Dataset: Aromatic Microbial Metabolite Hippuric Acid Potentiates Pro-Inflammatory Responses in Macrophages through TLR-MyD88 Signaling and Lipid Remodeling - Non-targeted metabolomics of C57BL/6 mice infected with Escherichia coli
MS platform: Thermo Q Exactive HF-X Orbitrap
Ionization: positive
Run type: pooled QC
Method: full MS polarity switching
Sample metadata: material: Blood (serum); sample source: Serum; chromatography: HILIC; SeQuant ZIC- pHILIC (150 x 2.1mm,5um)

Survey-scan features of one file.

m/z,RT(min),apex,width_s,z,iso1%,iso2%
256.8508,1.97,7.6e5,6,-,-,-
83.0493,1.97,7.5e5,4,-,-,-
128.1072,1.97,6.3e5,7,-,-,-
216.1235,1.97,6.1e5,21,-,-,-
125.0600,1.97,6.0e5,13,-,-,-
156.1023,1.97,5.8e5,6,-,-,-
85.0650,1.97,5.1e5,9,-,-,-
257.1500,1.97,5.0e5,10,-,-,-
185.1177,1.97,4.9e5,12,-,-,-
188.0922,1.97,4.8e5,8,-,-,-
717.4794,1.97,4.3e5,43,-,-,-
209.1177,1.97,4.1e5,12,-,-,-
574.3181,1.97,3.8e5,25,-,-,-
158.0816,1.98,2.3e6,4,-,-,-
124.0972,1.98,1.7e6,175,-,-,-
326.3787,1.98,7.6e5,11,-,-,-
224.0381,1.98,6.5e5,6,-,-,-
146.0604,1.98,4.7e5,22,-,-,-
212.0890,2.00,1.1e6,4,-,-,-
212.0899,2.00,9.7e5,4,-,-,-
146.9807,2.00,5.8e5,21,-,-,-
75.0555,2.00,4.0e5,15,-,-,-
282.2796,2.00,2.9e5,49,-,-,-
224.1286,2.02,3.3e6,17,-,-,-
144.9825,2.02,1.2e6,21,-,-,-
213.0953,2.02,9.1e5,11,-,-,-
112.0872,2.02,7.9e5,15,-,-,-
263.2374,2.02,5.0e5,50,-,-,-
213.0928,2.02,5.0e5,15,-,-,-
176.9717,2.02,4.4e5,6,-,-,-
114.0665,2.02,4.3e5,44,-,-,-
147.0808,2.02,3.7e5,12,-,-,-
95.0606,2.02,3.6e5,11,-,-,-
226.1077,2.02,3.5e5,7,-,-,-
130.0502,2.02,3.2e5,6,-,-,-
53.0231,2.04,1.4e6,15,-,-,-
53.0235,2.04,1.1e6,15,-,-,-
239.1065,2.04,5.0e5,9,-,-,-
168.0693,2.04,4.5e5,9,-,-,-
211.0970,2.04,3.5e5,47,-,-,-
87.0556,2.04,3.2e5,11,-,-,-
99.0556,2.04,2.9e5,11,-,-,-
215.1647,2.04,2.7e5,15,-,-,-
122.0815,2.06,1.8e6,18,-,-,-
315.1590,2.06,9.0e5,11,-,-,-
369.3521,2.06,7.1e5,9,-,-,-
218.1109,2.06,3.9e5,53,-,-,-
265.2530,2.06,3.1e5,18,-,-,-
423.1837,2.06,2.8e5,10,-,-,-
234.0776,2.08,1.9e6,15,-,-,-
212.1016,2.08,1.1e6,11,-,-,-
225.1320,2.08,4.1e5,11,-,-,-
111.0444,2.08,4.1e5,47,-,-,-
102.0665,2.08,3.5e5,18,-,-,-
212.1194,2.08,3.3e5,10,-,-,-
149.1329,2.08,2.8e5,18,-,-,-
299.0798,2.10,3.4e5,41,-,-,-
339.3457,2.10,2.9e5,37,-,-,-
61.0400,2.12,1.7e6,29,-,-,-
222.1129,2.12,4.2e5,21,-,-,-
102.1280,2.12,3.7e5,47,-,-,-
184.0609,2.13,3.1e5,34,-,-,-
127.0756,2.15,4.8e5,58,-,-,-
123.0556,2.21,2.9e6,7,-,-,-
524.3938,2.26,3.6e5,6,-,-,-
225.1490,2.26,3.1e5,41,-,-,-
496.3742,2.30,2.9e5,12,-,-,-
219.1748,2.32,3.0e5,47,-,-,-
524.3948,2.34,4.1e5,6,-,-,-
248.0594,2.38,3.1e5,45,-,-,-
131.0706,2.40,2.8e5,41,-,-,-
496.3121,2.41,4.9e5,23,-,-,-
205.1228,2.41,2.8e5,38,-,-,-
168.1234,2.43,5.2e6,11,-,-,-
304.2358,2.43,7.9e5,45,-,-,-
520.3598,2.49,7.8e5,20,-,-,-
416.2285,2.49,2.8e5,28,-,-,-
496.3682,2.51,5.8e5,13,-,-,-
326.1433,2.51,4.8e5,51,-,-,-
571.3601,2.51,3.6e5,43,-,-,-
365.2077,2.51,2.7e5,17,-,-,-
177.1126,2.53,2.8e5,27,-,-,-
221.1703,2.54,4.8e6,29,2,24,-
194.0818,2.54,4.5e6,16,-,-,-
441.7887,2.54,9.3e5,21,-,-,-
384.7726,2.54,7.4e5,29,-,-,-
497.3653,2.54,3.5e5,7,-,-,-
496.2516,2.54,2.8e5,30,-,-,-
429.0893,2.54,2.8e5,6,-,-,-
55.1480,2.56,5.0e6,25,-,-,-
272.1861,2.56,2.6e6,26,1,16,-
441.3331,2.58,4.2e5,26,-,-,-
256.1661,2.58,3.6e5,46,-,-,-
498.8047,2.58,3.3e5,19,-,-,-
363.2171,2.58,3.1e5,16,-,-,-
283.0310,2.58,3.1e5,35,-,-,-
294.8618,2.60,6.9e5,18,-,-,-
357.0498,2.60,4.2e5,39,-,-,-
385.2744,2.60,3.9e5,15,-,-,-
257.1856,2.60,3.6e5,15,-,-,-
480.1582,2.62,4.1e5,46,-,-,-
147.0557,2.62,4.1e5,149,-,-,-
330.1705,2.62,3.6e5,88,-,-,-
502.3291,2.62,3.2e5,7,-,-,-
243.1021,2.62,3.1e5,44,-,-,-
246.2069,2.64,5.9e6,29,1,14,-
599.3913,2.64,3.2e5,31,-,-,-
149.0453,2.64,3.1e5,26,-,-,-
496.2753,2.64,3.1e5,8,-,-,-
383.2183,2.64,3.1e5,41,-,-,-
520.3227,2.66,7.9e5,12,-,-,-
536.1664,2.66,4.2e5,31,-,-,-
399.2513,2.67,4.8e5,86,-,-,-
265.1804,2.67,2.9e5,32,-,-,-
133.0863,2.69,8.8e5,106,-,-,-
191.1647,2.69,3.7e5,35,-,-,-
496.2995,2.69,3.2e5,7,-,-,-
235.1698,2.69,3.1e5,35,-,-,-
171.1384,2.69,3.0e5,44,-,-,-
406.1390,2.69,2.9e5,20,-,-,-
533.3265,2.71,2.9e6,29,1,36,-
498.2892,2.71,9.6e5,34,-,-,-
248.2225,2.71,8.4e5,19,-,-,-
60.4817,2.71,5.6e5,48,-,-,-
242.1756,2.71,4.4e5,11,-,-,-
295.1960,2.71,4.2e5,16,-,-,-
55.1487,2.71,3.7e5,4,-,-,-
496.4300,2.71,3.4e5,31,-,-,-
240.1528,2.71,2.8e5,9,-,-,-
373.3148,2.71,2.7e5,21,-,-,-
480.2788,2.73,2.4e6,39,1,36,-
166.1442,2.73,1.4e6,53,-,-,-
115.0869,2.73,9.8e5,10,-,-,-
196.1265,2.73,9.2e5,74,-,-,-
546.3470,2.73,8.8e5,49,-,-,-
175.0871,2.73,8.7e5,15,-,-,-
398.3272,2.73,8.1e5,22,-,-,-
136.1125,2.73,5.7e5,9,-,-,-
342.2645,2.73,5.5e5,13,-,-,-
135.0808,2.73,3.3e5,25,-,-,-
58.3744,2.73,3.3e5,50,-,-,-
95.0494,2.73,3.3e5,23,-,-,-
278.1604,2.73,3.0e5,46,-,-,-
239.1395,2.75,6.5e6,57,1,16,-
494.3252,2.75,6.0e6,35,1,27,29
57.8146,2.75,4.1e6,40,-,-,-
57.8150,2.75,3.0e6,41,-,-,-
478.2938,2.75,2.6e6,30,1,34,-
426.3585,2.75,1.7e6,30,1,27,-
124.0849,2.75,1.7e6,49,-,-,-
55.2594,2.75,1.6e6,50,-,-,-
482.3615,2.75,1.3e6,23,1,24,-
57.9260,2.75,1.1e6,51,-,-,-
520.3178,2.75,1.1e6,37,-,-,-
508.3408,2.75,8.7e5,47,1,37,-
480.3095,2.75,8.3e5,29,-,-,-
570.3573,2.75,7.7e5,23,-,-,-
122.0968,2.75,6.8e5,13,-,-,-
343.2960,2.75,5.2e5,11,-,-,-
130.3358,2.75,3.6e5,36,-,-,-
55.1480,2.77,6.4e6,18,-,-,-
55.1483,2.77,4.8e6,19,-,-,-
212.1497,2.77,2.9e6,45,1,12,-
502.2937,2.77,2.8e6,26,1,37,-
468.3094,2.77,2.5e6,12,1,27,-
482.3250,2.77,2.4e6,30,1,26,-
239.1493,2.77,2.2e6,71,-,-,-
462.2680,2.77,2.0e6,19,1,31,-
83.0606,2.77,1.8e6,43,-,-,-
496.3620,2.77,1.5e6,26,-,-,-
256.1759,2.77,1.5e6,62,-,-,-
499.3492,2.77,1.3e6,49,-,-,-
55.2599,2.77,1.2e6,45,-,-,-
508.3771,2.77,1.2e6,13,1,29,-
516.3003,2.77,1.0e6,15,1,33,-
370.2958,2.77,9.7e5,21,-,-,-
344.2800,2.77,7.4e5,9,-,-,-
124.3343,2.77,5.7e5,50,-,-,-
124.3358,2.77,5.3e5,48,-,-,-
224.0381,2.77,5.3e5,22,-,-,-
524.3945,2.77,5.0e5,35,-,-,-
124.0872,2.77,4.9e5,6,-,-,-
130.3343,2.77,4.4e5,44,-,-,-
442.3536,2.77,3.7e5,13,-,-,-
551.3909,2.77,3.4e5,9,-,-,-
75.3323,2.77,3.3e5,15,-,-,-
142.0836,2.77,2.9e5,49,-,-,-
104.1073,2.79,3.7e6,27,-,-,-
526.2937,2.79,3.6e6,30,1,30,-
512.3356,2.79,1.9e6,6,-,-,-
310.1781,2.79,1.5e6,6,-,-,-
424.3428,2.79,8.0e5,27,-,-,-
146.1179,2.79,7.8e5,7,-,-,-
496.3681,2.79,7.5e5,19,-,-,-
303.2001,2.79,6.8e5,11,-,-,-
416.3376,2.79,6.4e5,4,-,-,-
346.2229,2.79,6.3e5,19,-,-,-
149.0964,2.79,6.0e5,15,-,-,-
228.1235,2.79,4.9e5,11,-,-,-
500.2778,2.79,4.7e5,16,-,-,-
